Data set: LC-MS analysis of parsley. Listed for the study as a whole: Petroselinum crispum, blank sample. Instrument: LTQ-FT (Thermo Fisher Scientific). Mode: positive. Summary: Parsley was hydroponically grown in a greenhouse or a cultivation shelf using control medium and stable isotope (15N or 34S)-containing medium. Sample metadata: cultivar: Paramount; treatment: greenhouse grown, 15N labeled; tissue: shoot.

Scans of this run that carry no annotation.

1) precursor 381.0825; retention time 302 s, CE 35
359.2515	999
363.1776	725
359.8690	271
337.1182	203
218.1614	175
284.1999	133
321.0925	127
352.9021	101
219.0691	85
328.3113	72
290.9958	66
365.2701	63
196.1283	63
277.1761	62
200.9257	62
240.2797	57
334.9075	55
274.7735	53

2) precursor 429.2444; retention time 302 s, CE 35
411.1116	999
383.0133	774
414.8752	502
406.4002	365
221.1054	336
419.9863	235
278.9705	225
414.2694	173
335.0161	171
322.7152	146
352.9843	144
385.2372	137
393.3882	136
408.1248	126
388.0840	126
263.0770	121
384.0940	120
399.2417	119

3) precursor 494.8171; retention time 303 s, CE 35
453.9302	999
482.7774	158
453.2449	150
471.3867	114
477.0817	110
265.1083	102
220.9684	95
177.0195	88
450.2088	84
199.1511	83
470.3348	70
286.8435	63
480.8158	56
476.0712	50
465.3771	43
448.4892	40
481.9119	37
440.7460	36

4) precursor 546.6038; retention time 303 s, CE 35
528.5461	999
529.3568	746
531.6674	692
516.3873	522
354.7405	409
243.1507	409
526.2164	366
525.1408	359
486.9902	354
515.0654	285
505.1927	264
320.3010	255
449.7490	252
510.7377	243
511.3928	230
426.5046	230
537.2162	209
524.0781	195

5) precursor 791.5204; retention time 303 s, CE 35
462.0770	999
591.7701	553
324.0182	534
732.7727	482
708.5456	237

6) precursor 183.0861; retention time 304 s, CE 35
141.8937	999
164.9449	409
147.0411	232
129.0312	50

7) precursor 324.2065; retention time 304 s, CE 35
268.1306	999
212.0950	29

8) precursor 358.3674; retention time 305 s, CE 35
340.4010	999
312.2636	35
106.0474	34

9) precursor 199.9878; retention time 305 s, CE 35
158.8759	999
181.9949	23

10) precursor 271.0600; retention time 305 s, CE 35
203.1015	999
253.0565	832
152.9171	654
229.2134	443
224.9896	371
243.1917	314
230.0691	313
211.0423	190
226.9662	150
119.0955	139
238.7597	111
145.0600	93
242.1015	93
212.0840	90
213.1451	81
201.2537	75
235.0724	72
161.0607	71

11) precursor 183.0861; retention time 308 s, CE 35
141.9384	999
164.9451	638
147.0084	378
129.0419	61
68.9607	23
122.9770	20

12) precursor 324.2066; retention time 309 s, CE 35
268.1239	999
212.1156	29
